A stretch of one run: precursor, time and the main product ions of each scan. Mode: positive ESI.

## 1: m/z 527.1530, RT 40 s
161.0043:100 167.0210:17 168.0846:13 179.0087:23 182.0548:10 215.0255:14 237.0148:10 241.0975:11 244.2042:10 246.0098:12 251.0787:11 262.1114:11 267.0892:10 267.1574:15 281.0054:15 282.9988:10 283.0545:50 284.0551:20 299.0204:10 301.0681:48 309.0653:10 319.0763:11 337.0936:10 385.1656:10 405.0970:15 415.1758:11 436.0586:17 480.0710:10

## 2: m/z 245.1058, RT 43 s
54.0036:4 66.0142:5 68.1016:6 77.9586:7 82.0093:5 86.9489:3 102.9227:8 105.0025:7 105.0462:75 105.9705:5 106.0463:5 123.0572:100 124.0614:12 143.9277:4 148.9687:3 161.0061:17 161.0298:8 161.9977:4 168.9133:4 179.0108:5 181.0931:4 207.1393:6 231.1890:4

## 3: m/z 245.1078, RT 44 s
58.9512:9 60.9781:7 78.8919:7 79.9036:9 86.9934:7 90.0314:6 90.9582:7 99.0540:6 102.9486:6 105.0470:84 106.0512:6 110.9317:7 111.8698:5 123.0563:100 124.0641:6 125.0666:7 132.9696:6 137.0207:6 140.9093:12 143.0226:6 153.0665:6 161.0071:7 178.9029:8 181.9852:10 182.1060:6 199.1196:6 208.9720:6 216.9983:6

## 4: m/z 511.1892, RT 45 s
105.0331:10 108.8888:9 131.0472:8 145.0387:100 149.8169:9 150.0531:8 151.0779:8 163.0344:10 167.0757:9 171.0052:9 195.0858:8 197.0235:8 215.0607:11 224.0553:9 242.1053:9 251.1198:8 265.1400:10 267.0866:29 269.0639:17 285.1271:9 287.0818:18 292.0517:8 305.0447:8 307.0867:9 307.1346:8 321.9957:8 353.9581:10 387.1604:8

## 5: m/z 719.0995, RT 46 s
142.9466:7 168.0229:13 179.0120:6 181.0610:9 197.0822:7 215.2065:7 220.8879:7 225.0237:6 251.0317:6 293.8828:11 314.8886:7 321.0652:7 332.2088:6 333.2171:6 355.0813:7 380.9551:6 399.2195:7 400.7505:7 413.1367:8 416.9257:6 424.0802:7 429.0988:6 445.0319:6 471.0825:7 472.9933:16 474.9928:100 475.9971:17 477.0092:7

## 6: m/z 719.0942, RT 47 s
128.1093:10 158.9724:10 193.0664:11 260.0490:10 290.8602:10 311.0543:10 311.1139:11 313.8838:10 324.1258:10 352.9562:10 360.0293:10 368.9502:11 382.1164:10 402.9268:13 403.3540:10 421.4635:10 459.1312:11 472.9962:32 474.0042:10 474.9052:12 474.9930:100 475.9994:33 477.0135:12 478.6956:13 492.0155:19 501.0734:10 516.0184:10 519.8785:10

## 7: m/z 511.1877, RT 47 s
132.1101:10 145.0373:100 150.9752:10 153.0468:10 161.0132:8 167.0629:9 169.0089:8 177.0989:8 185.0155:9 191.0630:8 193.9709:8 207.0935:9 209.1014:8 222.1782:9 264.1017:9 267.0838:22 267.1677:9 268.0620:9 268.0880:14 269.0625:14 294.8277:11 295.0872:10 303.0649:8 317.0269:11 337.0720:10 353.9581:8 361.2527:9 379.1680:11

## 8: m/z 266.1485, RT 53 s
105.0352:67 113.9915:77 114.1040:92 129.0067:77 143.0870:71 153.0494:80 156.0429:80 157.0704:70 159.1180:82 161.1335:68 164.9878:74 181.1120:71 200.0496:77 203.0277:74 204.8706:74 205.0272:79 206.0963:70 210.9343:71 212.1635:100 214.9734:71 225.0329:85 239.7691:73 239.9446:91 243.0284:83 249.1465:73 251.1674:82 264.2021:73 266.1460:97

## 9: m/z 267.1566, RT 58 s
95.0580:11 109.0675:8 126.0092:9 137.0603:10 141.0014:10 151.0755:9 157.0819:10 158.0912:8 159.0803:11 168.9806:10 171.0833:9 172.1461:10 179.0386:9 182.9065:10 197.0767:9 200.8659:10 203.1069:8 205.1267:9 208.0361:8 208.0734:11 217.0247:10 230.0718:10 230.1231:11 243.0128:9 246.1068:9 249.1493:17 265.1425:32 267.1583:100

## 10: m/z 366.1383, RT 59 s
76.9943:25 147.0818:23 172.0626:27 183.0990:86 187.0632:27 188.0762:24 198.0885:20 199.0411:20 199.1477:26 201.0133:27 201.0914:23 203.0571:20 203.1041:25 207.1050:20 207.7838:22 209.0758:20 212.1430:27 219.0065:27 226.8649:25 233.0461:20 233.0856:29 243.0903:32 243.2112:21 256.0436:26 281.0357:22 292.6876:21 303.1447:21 366.1371:100

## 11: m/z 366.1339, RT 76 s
71.0554:42 112.0339:37 120.0741:45 144.1066:40 146.0832:40 150.9849:36 165.0846:50 167.0628:39 181.0856:50 183.0976:100 188.0647:53 192.0316:42 199.0858:44 203.1096:37 204.0486:49 205.0440:46 205.0826:47 207.0567:37 209.1071:43 217.0685:38 217.8544:37 236.0088:41 243.1022:38 303.1128:36 322.1526:40 336.2145:37 348.9479:39 349.1172:40

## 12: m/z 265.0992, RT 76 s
100.0320:41 122.9543:40 139.0039:38 147.9850:32 149.0609:41 160.9566:47 161.0979:38 163.0420:38 164.0719:34 170.8128:42 184.9937:34 186.0744:55 189.9295:33 191.0025:34 199.0634:100 205.0781:37 219.0976:32 219.1741:33 219.2006:45 221.1213:42 226.1375:36 231.1133:36 234.1156:38 247.1870:45 249.1486:81 250.1551:33 255.0866:36 263.1246:98

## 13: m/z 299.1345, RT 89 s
96.9302:13 124.8890:14 133.0649:20 153.0837:12 159.1129:12 163.0385:12 166.0877:13 167.0193:13 179.0200:13 181.0544:12 183.0996:100 184.0647:13 184.1064:27 194.0956:14 196.0563:12 201.0832:15 203.0559:12 229.0746:20 231.0319:16 237.0702:15 241.0414:12 257.2477:14 257.7710:13 264.9005:12 281.1124:12 296.9655:12 297.1698:16 297.2466:13

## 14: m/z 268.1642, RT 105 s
110.9779:35 125.0980:54 134.9363:37 140.0845:51 154.0793:42 161.0939:47 165.1231:40 173.0893:35 179.0014:40 181.0665:53 186.1533:36 197.1074:34 204.9730:39 206.0562:55 207.1537:48 209.0498:40 209.1303:38 213.8204:40 215.1337:47 223.0714:37 230.0658:43 233.9912:46 241.0917:38 249.1443:41 250.1504:34 252.1135:39 256.9290:37 268.1602:100

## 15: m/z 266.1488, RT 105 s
76.0394:81 91.0531:87 122.1048:48 123.0426:64 149.0975:64 161.0930:59 162.9965:52 163.0929:68 163.1412:56 165.9469:54 182.9953:92 184.1025:52 195.0526:68 199.1562:67 200.1339:75 205.1296:100 206.9191:60 209.0728:83 223.0862:71 223.2110:49 247.1240:79 249.1373:70 250.1451:64 251.0759:56 251.1263:57 251.1893:60 254.9122:64 259.0081:54

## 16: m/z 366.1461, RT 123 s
107.8971:18 110.0705:17 139.9926:19 151.0802:24 169.0528:26 172.9609:33 181.0832:34 182.0951:19 183.1033:23 185.0397:21 185.1154:18 187.1555:19 192.0867:21 195.0746:22 197.1212:20 204.0060:21 223.1012:21 246.1409:29 246.7870:21 250.1470:19 260.0584:18 267.0081:30 281.1221:30 303.1548:21 307.1214:19 351.9444:19 363.9105:23 366.1443:100

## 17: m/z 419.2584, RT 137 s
123.0404:11 143.9445:10 182.9819:13 185.0805:8 187.0496:10 211.0988:10 217.0043:10 219.0996:11 223.0989:32 225.1142:9 231.0621:12 233.1251:10 238.0785:10 250.1944:11 259.0688:12 261.1069:11 262.1375:9 290.9417:9 302.9439:12 312.7682:12 316.1249:13 341.6619:9 350.1230:12 355.1601:15 358.0890:9 390.3305:9 417.0625:9 419.2627:100

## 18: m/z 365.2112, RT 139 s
122.8530:82 138.0235:87 139.0415:79 141.0157:72 155.0690:90 156.0776:84 167.0704:85 183.1003:87 185.0805:74 191.0989:85 195.0998:68 205.0773:66 207.1166:71 225.0507:75 243.0984:82 244.1021:78 275.1271:74 281.1358:63 286.0918:66 299.1043:76 304.1566:65 309.0833:74 348.2244:63 349.1830:69 356.1052:63 363.2042:82 363.6910:71 365.2140:100

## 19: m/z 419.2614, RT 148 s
110.9715:9 115.9400:9 119.0501:9 122.0322:10 127.0514:8 137.0563:17 139.0390:12 146.0345:9 153.1599:10 165.0770:8 167.0790:10 176.0869:9 183.0974:8 187.1555:9 199.0129:9 200.0746:9 206.0617:10 219.1123:9 221.0734:10 223.0929:37 233.0786:9 239.0735:9 257.0753:9 259.1294:9 287.0508:9 340.0537:9 398.2800:12 419.2621:100

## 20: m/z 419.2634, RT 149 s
90.0446:6 111.0386:6 116.0664:6 119.0502:6 124.0415:6 125.0579:6 133.0305:8 158.0912:6 180.0884:6 180.9888:6 181.0236:7 181.0813:7 182.0738:8 191.1098:6 199.0533:6 205.0879:9 209.0871:8 223.0387:6 223.0909:25 232.1030:6 235.0808:6 251.1255:9 261.8414:7 276.1900:7 309.1111:8 329.2509:6 401.2417:6 419.2629:100

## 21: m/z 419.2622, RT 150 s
91.1291:6 95.0212:7 113.0402:6 120.0830:7 122.0358:7 123.0430:6 137.0619:12 153.0518:8 153.0740:6 158.9926:7 160.9921:7 161.0653:6 167.0476:8 171.1640:7 175.0200:8 177.0673:7 182.0202:7 184.0378:7 195.0359:8 202.1022:6 223.0951:7 235.0980:6 236.0244:7 255.0869:7 303.1050:7 309.9718:8 388.7961:8 419.2636:100

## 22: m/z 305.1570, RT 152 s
91.0987:10 94.0423:31 103.0537:11 108.9989:15 122.0370:67 123.0375:13 128.9684:11 137.0597:100 138.0595:30 139.0627:20 141.0675:11 152.0593:12 153.0686:22 166.0751:12 170.0700:23 181.0641:46 182.0767:12 183.0789:12 194.0681:11 202.0599:11 211.0777:19 213.1026:15 221.0684:11 231.0925:12 258.0874:13 280.9726:11 303.1276:11 305.1539:60

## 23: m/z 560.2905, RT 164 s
107.0541:30 127.0717:26 148.0649:25 158.0737:26 160.0750:34 165.0464:30 167.0732:45 181.0852:26 203.1030:65 209.0782:46 217.1204:100 218.1217:29 219.0845:31 231.0986:70 233.1221:25 236.0763:30 251.1281:34 253.0268:30 255.0392:25 277.0929:30 307.1600:30 315.0440:27 319.1300:25 339.1219:29 365.1317:82 368.1259:39 373.1349:36 385.2012:29

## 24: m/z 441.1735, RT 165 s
124.0328:7 127.0090:6 128.0622:7 157.1053:6 167.0477:6 171.0835:7 177.0542:8 185.0395:9 185.0795:8 197.1301:11 199.0020:7 201.0380:7 207.1996:7 209.0770:7 227.1298:8 229.1199:14 241.0966:6 241.1406:13 251.1212:8 253.0934:10 259.0835:10 264.1052:7 265.1381:10 307.1045:9 411.1712:7 435.2252:7 439.2293:7 441.1709:100

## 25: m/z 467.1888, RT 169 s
103.0374:12 106.0266:14 121.0633:13 124.0415:30 138.0584:14 153.0522:18 166.0595:14 174.0585:12 181.0504:100 182.1175:13 185.0425:16 195.2247:12 205.0840:15 219.0212:13 227.0656:13 229.1046:13 251.1227:22 255.1198:17 258.0392:14 259.0802:12 281.1326:26 283.1531:41 284.1529:20 291.1587:18 297.1768:17 323.1458:13 365.6539:14 467.1838:83

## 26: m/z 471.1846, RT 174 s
59.0083:17 95.0561:16 107.0521:20 125.0557:17 154.0571:16 165.0107:16 173.0892:30 185.0318:19 190.0612:25 215.1358:54 234.0821:18 246.0756:19 249.1213:26 251.1241:20 265.1422:63 267.1625:17 280.1186:19 281.1450:28 283.1133:23 283.1540:100 284.1579:55 312.6908:17 345.1514:20 390.8846:17 396.2890:21 441.1701:18 468.1950:18 471.1865:46

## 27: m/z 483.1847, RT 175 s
69.0039:14 125.0068:14 128.0891:15 151.0400:16 153.0773:15 160.9946:15 173.0710:17 176.1108:14 178.0901:20 181.0665:17 193.1412:14 205.0556:16 215.1411:30 221.0418:16 225.1083:19 227.0717:20 241.0702:16 265.0463:15 265.0903:14 281.1281:23 295.1191:17 295.1445:21 314.0884:15 335.0929:16 399.3072:15 430.6905:20 481.2627:100 483.1843:93

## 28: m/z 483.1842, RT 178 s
95.1044:8 103.0585:9 119.0494:8 122.0387:16 137.0599:39 161.0601:11 175.0374:9 181.0514:12 194.0713:13 207.1049:10 210.0741:7 215.1357:9 222.0655:8 225.1114:13 236.0790:12 242.0988:7 251.0678:8 265.0852:11 266.0951:7 267.1562:12 281.1303:12 282.0888:8 283.1513:10 285.1136:11 297.1062:16 315.1245:8 481.2617:100 483.1848:78

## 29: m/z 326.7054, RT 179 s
107.0470:9 109.0693:9 123.0498:9 130.0495:14 147.0441:19 147.0750:46 157.0639:9 169.1324:67 173.0572:8 175.0389:25 185.1073:12 185.1641:54 197.1280:15 211.1452:14 213.0850:9 213.1585:35 215.0756:9 226.1197:8 227.1018:38 228.1023:9 231.0648:9 233.1169:9 244.1292:100 245.1306:26 279.0639:8 310.2086:16 324.1398:11 325.1672:11

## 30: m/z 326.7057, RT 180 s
46.0158:12 107.0485:15 121.0677:22 123.0470:12 130.0517:18 131.0666:12 145.0368:13 147.0425:17 147.0760:35 151.0755:15 153.0887:13 169.1333:46 175.0404:45 175.0753:16 177.8885:11 181.0509:31 185.1664:76 197.1279:33 211.1414:12 213.1585:36 226.0970:12 227.1044:23 244.1289:100 245.1336:12 296.1986:23 309.0764:14 310.2166:15 325.1599:38

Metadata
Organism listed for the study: Homo sapiens
MS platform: maXis
Preparation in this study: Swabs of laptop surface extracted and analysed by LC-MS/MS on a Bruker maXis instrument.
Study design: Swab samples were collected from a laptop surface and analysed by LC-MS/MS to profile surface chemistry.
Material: laptop surface swab
Setting: laptop surface
Project: laptop v3
Keywords: Laptop
